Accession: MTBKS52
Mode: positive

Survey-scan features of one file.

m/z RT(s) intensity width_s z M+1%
803.221 309 2.5e1 3 - -
640.186 310 2.3e1 6 - -
588.322 310 1.8e1 3 - -
771.709 310 1.6e1 4 - -
169.979 310 1.6e1 4 - -
156.965 311 1.7e1 4 - -
186.958 311 4.1e1 33 - -
799.172 311 3.6e1 4 - -
110.019 312 1.5e1 7 - -
139.980 312 1.6e1 5 - -
655.187 313 3.1e1 3 - -
209.152 314 2.3e1 3 - -
801.256 314 2.3e1 4 - -
451.999 314 1.5e1 4 - -
355.089 315 1.9e1 6 - -
401.157 315 3.8e1 7 - -
169.979 315 1.6e1 4 - -
565.167 315 1.6e1 8 - -
114.971 315 1.4e1 7 - -
546.044 317 2.3e1 4 - -
592.055 317 6.5e1 6 - -
1042.166 317 2.0e1 3 - -
1532.325 318 3.6e1 4 - -
757.205 318 4.9e1 4 - -
1007.221 318 3.6e1 4 - -
509.126 318 2.8e1 5 - -
830.188 318 2.7e1 6 - -
330.073 318 2.3e1 4 - -
829.173 319 7.3e1 5 - -
590.083 319 4.2e1 5 - -
772.222 319 1.5e1 4 - -
1043.177 319 1.3e1 4 - -
956.251 319 4.7e1 4 - -
633.085 319 3.4e1 4 - -
494.393 319 2.2e1 6 - -
515.135 320 2.6e1 6 - -
169.972 320 1.7e1 4 - -
195.138 321 4.5e1 4 - -
845.208 321 3.2e1 4 - -
266.061 322 2.7e1 4 - -
520.230 322 2.5e1 3 - -
186.954 323 4.2e1 4 - -
111.983 323 2.8e1 32 - -
115.966 323 1.5e1 7 - -
815.217 324 1.7e1 3 - -
100.509 324 1.4e1 4 - -
110.016 324 1.6e1 11 - -
835.265 325 4.5e1 3 - -
114.976 325 1.4e1 3 - -
112.013 326 2.3e1 5 - -
158.004 327 1.3e1 9 - -
660.200 327 3.5e1 4 - -
741.199 328 1.9e1 4 - -
159.961 328 1.6e1 6 - -
128.952 329 6.0e1 18 - -
175.149 329 3.2e1 4 - -
171.993 330 1.9e1 4 - -
833.225 330 5.4e1 5 - -
495.147 331 3.6e1 4 - -
177.048 331 1.5e1 5 - -
771.206 332 4.4e1 4 1 53
714.212 332 2.6e1 5 - -
671.198 333 3.3e1 3 - -
110.016 333 1.9e1 7 - -
597.150 333 1.8e1 4 - -
159.967 333 1.3e1 3 - -
592.199 334 3.3e1 2 - -
112.015 335 2.9e1 18 - -
154.995 335 1.5e1 6 - -
595.290 335 1.5e1 3 - -
128.955 336 5.5e1 3 - -
143.958 336 1.4e1 9 - -
112.959 337 1.6e1 6 - -
115.967 338 2.4e1 4 - -
117.939 338 1.5e1 3 - -
600.306 339 2.3e1 3 - -
491.127 339 1.5e1 3 - -
169.975 339 2.2e1 5 - -
182.976 339 1.5e1 5 - -
110.019 340 1.9e1 6 - -
149.949 340 1.3e1 2 - -
169.979 340 1.9e1 8 - -
743.256 341 1.9e1 4 - -
114.977 341 1.3e1 4 - -
429.125 341 1.5e1 2 - -
331.079 341 1.3e1 6 - -
130.967 342 7.6e1 88 - -
771.230 342 4.9e1 3 - -
115.966 343 1.9e1 2 - -
712.176 343 1.5e1 4 - -
186.959 343 5.2e1 6 - -
773.248 343 3.9e1 3 - -
154.990 345 1.6e1 3 - -
213.148 346 5.7e1 5 - -
115.962 347 2.3e1 3 - -
100.509 347 1.6e1 13 - -
331.084 347 5.7e1 5 - -
412.045 348 6.3e1 3 - -
330.071 348 2.5e1 6 - -
666.224 348 1.4e1 5 - -
659.155 349 1.9e1 4 - -
143.965 349 1.4e1 6 - -
719.209 350 2.3e1 4 - -
145.931 350 1.5e1 4 - -
141.959 351 5.8e1 25 - -
759.218 351 3.7e1 4 - -
227.026 352 3.2e1 3 - -
186.954 352 3.4e1 6 - -
831.219 353 2.2e1 6 - -
329.990 354 6.1e1 3 - -
775.211 354 2.6e1 4 - -
250.990 354 2.2e1 5 - -
121.031 354 4.3e1 3 - -
188.983 354 1.4e1 3 - -
771.233 355 1.9e1 3 - -
358.144 356 1.8e1 5 - -
182.965 356 1.5e1 4 - -
141.963 356 4.0e1 4 - -
689.212 356 2.4e1 6 - -
115.965 357 2.3e1 12 - -
112.962 357 2.0e1 4 - -
169.985 357 1.9e1 4 - -
311.123 357 1.4e1 4 - -
687.196 360 2.0e1 3 - -
114.975 361 1.7e1 5 - -
112.017 362 2.9e1 13 - -
469.118 363 3.7e1 6 - -
353.084 363 3.4e1 4 - -
353.093 364 3.0e1 5 - -
659.203 365 6.4e1 5 - -
186.957 366 5.8e1 19 - -
331.080 366 3.2e1 5 - -
114.970 366 1.7e1 8 - -
629.133 367 3.4e1 6 1 35
393.081 368 2.0e1 5 - -
112.958 368 1.8e1 6 - -
115.966 369 2.7e1 8 - -
159.962 369 1.7e1 13 - -
117.961 369 1.4e1 4 - -
145.930 371 1.7e1 3 - -
154.992 371 1.6e1 7 - -
557.170 372 6.8e1 5 - -
112.014 373 3.0e1 14 - -
801.219 375 1.5e1 8 - -
145.934 375 1.5e1 3 - -
241.888 375 1.4e1 6 - -
111.984 376 3.1e1 24 - -
331.081 377 2.3e1 4 - -
689.204 377 6.5e1 5 1 53
110.017 378 2.2e1 36 - -
613.155 379 3.5e1 3 - -
179.143 380 7.6e1 5 - -
161.132 380 4.7e1 6 - -
115.967 380 1.9e1 6 - -
481.318 380 4.9e1 5 - -
806.334 380 1.9e1 4 - -
301.252 381 3.6e1 6 - -
714.292 381 2.6e1 4 - -
643.383 381 1.6e1 4 - -
669.183 381 5.3e1 6 - -
447.210 382 2.4e1 5 - -
515.122 382 1.7e1 4 - -
670.178 382 1.7e1 3 - -
156.973 383 1.7e1 9 - -
139.992 383 1.4e1 4 - -
764.240 383 5.0e1 5 - -
1580.434 383 4.5e1 4 - -
806.213 383 2.8e1 3 - -
812.275 383 1.7e1 4 - -
560.161 383 1.4e1 4 - -
810.278 384 7.4e1 5 - -
159.965 384 2.0e1 10 - -
574.177 384 1.5e1 4 - -
1579.451 385 5.4e1 4 - -
255.212 385 4.8e1 5 - -
177.055 385 4.8e1 5 - -
656.101 385 1.8e1 4 - -
832.149 385 4.0e1 3 - -
807.698 385 1.8e1 4 - -
169.981 385 1.8e1 2 - -
418.580 385 1.4e1 4 - -
725.200 385 1.4e1 4 - -
547.296 386 5.1e1 4 - -
556.164 386 4.6e1 5 - -
112.959 386 2.7e1 8 - -
417.077 386 2.2e1 6 - -
419.096 388 4.7e1 5 - -
110.020 389 1.9e1 6 - -
154.986 389 1.6e1 4 - -
158.000 390 1.8e1 5 - -
145.931 390 1.8e1 10 - -
111.978 392 1.7e1 5 - -
141.960 395 6.6e1 44 - -
159.962 396 1.4e1 6 - -
729.376 397 2.0e1 3 - -
241.876 398 1.4e1 5 - -
549.303 398 4.5e1 5 - -
567.322 398 2.8e1 4 - -
186.960 399 5.4e1 8 - -
115.965 399 2.4e1 13 - -
149.952 400 1.5e1 5 - -
112.962 401 1.9e1 4 - -
171.996 401 1.4e1 2 - -
186.957 403 5.5e1 4 - -
110.018 403 2.8e1 33 - -
171.991 404 1.7e1 2 - -
111.984 405 4.5e1 14 - -
114.972 405 1.9e1 9 - -
159.970 407 1.7e1 4 - -
100.509 408 2.2e1 32 - -
186.960 408 5.4e1 5 - -
111.981 409 2.7e1 3 - -
169.980 409 2.3e1 6 - -
171.999 411 1.6e1 4 - -
599.172 413 1.4e1 4 - -
154.987 413 2.0e1 3 - -
145.934 414 2.5e1 16 - -
169.979 415 2.2e1 6 - -
112.013 415 4.0e1 7 - -
156.963 415 1.5e1 5 - -
115.965 416 2.6e1 8 - -
139.981 416 1.8e1 5 - -
158.004 416 1.3e1 8 - -
114.976 419 1.5e1 4 - -
599.302 420 6.8e1 4 - -
599.309 420 5.7e1 6 - -
139.987 420 1.8e1 9 - -
652.218 420 1.8e1 5 - -
111.985 421 3.3e1 7 - -
130.968 421 7.7e1 6 - -
497.150 421 3.8e1 6 - -
111.516 421 1.4e1 3 - -
145.926 424 1.4e1 9 - -
330.063 424 1.8e1 4 - -
143.958 425 1.6e1 9 - -
330.074 425 2.5e1 6 - -
182.986 427 1.6e1 5 - -
112.956 428 1.6e1 4 - -
346.263 428 2.7e1 6 - -
362.137 428 1.8e1 4 - -
360.277 429 5.8e1 5 - -
213.151 429 3.2e1 5 - -
177.129 429 2.9e1 4 - -
387.149 429 2.8e1 4 - -
505.350 429 1.9e1 3 - -
133.105 429 1.7e1 5 - -
385.156 430 5.7e1 5 - -
679.440 430 5.4e1 5 - -
196.134 430 3.2e1 4 - -
708.366 430 1.6e1 3 - -
257.195 430 4.1e1 4 - -
715.370 430 2.9e1 4 - -
235.172 430 2.7e1 6 - -
163.038 430 1.4e1 6 - -
159.116 431 3.0e1 4 - -
110.015 431 2.2e1 4 - -
133.101 431 1.6e1 6 - -
297.223 432 2.3e1 4 - -
111.986 433 3.0e1 7 - -
154.995 433 2.2e1 5 - -
171.995 433 1.6e1 7 - -
111.982 435 2.6e1 7 - -
115.968 436 2.4e1 3 - -
110.018 437 2.7e1 29 - -
186.956 437 6.1e1 16 - -
100.508 438 2.4e1 10 - -
241.883 438 2.1e1 7 - -
115.962 438 2.1e1 3 - -
112.959 438 2.0e1 4 - -
100.010 439 1.3e1 4 - -
169.977 440 2.5e1 14 - -
184.985 440 2.0e1 4 - -
143.959 440 1.6e1 4 - -
145.925 440 1.4e1 4 - -
139.989 442 2.1e1 13 - -
154.994 442 1.9e1 4 - -
186.959 443 5.2e1 5 - -
112.960 444 2.1e1 4 - -
171.991 445 1.6e1 6 - -
114.974 445 2.1e1 3 - -
473.140 445 2.0e1 5 - -
154.987 447 2.6e1 5 - -
258.885 447 1.4e1 7 - -
111.981 449 2.7e1 13 - -
159.960 449 1.4e1 4 - -
141.962 449 5.9e1 9 - -
139.990 449 1.9e1 8 - -
285.057 450 2.4e1 6 - -
238.067 451 3.0e1 4 - -
165.128 451 6.9e1 6 - -
147.115 451 4.3e1 6 - -
251.126 451 2.9e1 6 - -
147.118 452 6.1e1 4 - -
323.084 452 3.9e1 4 - -
112.960 452 2.1e1 7 - -
186.957 452 5.8e1 12 - -
613.294 453 2.7e1 3 - -
612.292 454 2.8e1 4 - -
195.590 454 1.4e1 4 - -
177.125 454 4.2e1 4 - -
683.465 455 6.6e1 4 1 35
177.128 455 4.6e1 7 - -
179.140 455 1.9e1 3 - -
685.442 455 1.8e1 4 - -
171.100 455 1.7e1 3 - -
362.290 455 5.6e1 4 - -
159.115 455 4.5e1 3 - -
267.065 455 4.3e1 4 1 21
386.176 455 2.1e1 4 - -
167.141 455 2.1e1 8 - -
717.408 456 6.7e1 4 - -
719.388 456 3.4e1 3 - -
308.087 456 2.9e1 3 - -
253.077 456 1.7e1 6 - -
720.412 456 1.7e1 5 - -
387.168 456 7.6e1 6 1 28
296.236 456 5.8e1 5 - -
369.196 456 2.3e1 6 - -
685.460 456 1.8e1 5 - -
145.930 456 1.6e1 11 - -
151.113 456 1.5e1 7 - -
213.153 457 4.4e1 4 - -
154.993 457 2.2e1 6 - -
363.293 457 1.7e1 3 - -
603.338 459 1.5e1 3 - -
112.958 460 1.5e1 4 - -
135.114 460 4.0e1 7 - -
105.070 460 3.1e1 4 - -
277.088 460 2.0e1 6 - -
467.265 460 1.6e1 5 - -
182.978 460 1.4e1 3 - -
536.150 461 2.7e1 6 - -
100.508 461 2.2e1 10 - -
107.087 461 1.6e1 5 - -
119.086 461 5.8e1 6 1 12
749.308 461 5.4e1 3 - -
452.217 461 3.4e1 6 - -
137.131 462 6.2e1 5 - -
273.083 462 5.3e1 6 - -
268.077 462 4.7e1 5 - -
121.101 462 3.8e1 6 - -
752.315 462 2.7e1 4 - -
105.068 462 2.6e1 5 - -
215.167 462 2.1e1 4 - -
718.363 462 1.6e1 5 - -
480.231 462 4.4e1 5 - -
452.226 462 3.1e1 5 - -
133.100 463 4.5e1 6 - -
270.092 464 3.2e1 4 - -
145.928 464 1.4e1 5 - -
139.987 465 2.0e1 14 - -
171.994 466 1.6e1 3 - -
143.955 466 1.4e1 5 - -
115.964 468 2.3e1 4 - -
100.508 468 2.1e1 6 - -
154.988 469 2.2e1 9 - -
169.976 469 2.1e1 11 - -
186.956 470 6.3e1 15 - -
159.968 470 2.0e1 4 - -
112.958 471 2.0e1 7 - -
171.995 471 2.3e1 5 - -
184.970 472 1.4e1 5 - -
602.344 473 3.8e1 4 - -
111.984 474 3.1e1 6 - -
159.961 474 1.8e1 4 - -
682.275 474 3.3e1 5 - -
603.361 474 1.8e1 7 - -
143.956 474 1.8e1 7 - -
568.323 475 6.3e1 5 - -
283.243 475 4.9e1 7 - -
641.257 475 2.2e1 7 - -
524.262 475 1.4e1 3 - -
157.998 475 1.3e1 4 - -
257.225 476 6.6e1 7 - -
608.316 476 3.3e1 8 - -
680.270 476 3.2e1 5 - -
299.240 476 2.2e1 4 - -
551.319 477 3.1e1 3 - -
640.258 477 2.8e1 5 - -
531.298 477 6.7e1 6 - -
602.355 477 3.8e1 3 - -
679.256 477 3.6e1 4 - -
312.121 477 2.0e1 6 - -
487.282 478 2.5e1 5 - -
565.295 478 2.1e1 2 - -
126.960 478 1.4e1 6 - -
513.285 478 3.0e1 7 - -
485.285 478 2.3e1 8 - -
682.262 478 2.0e1 3 - -
258.884 478 1.4e1 3 - -
312.114 478 1.4e1 5 - -
547.290 479 2.7e1 7 - -
302.252 479 2.0e1 2 - -
258.891 479 1.4e1 3 - -
117.960 480 1.4e1 5 - -
145.925 480 1.3e1 9 - -
186.959 481 6.1e1 8 - -
111.986 481 4.0e1 6 - -
156.971 481 1.6e1 4 - -
139.988 483 2.2e1 7 - -
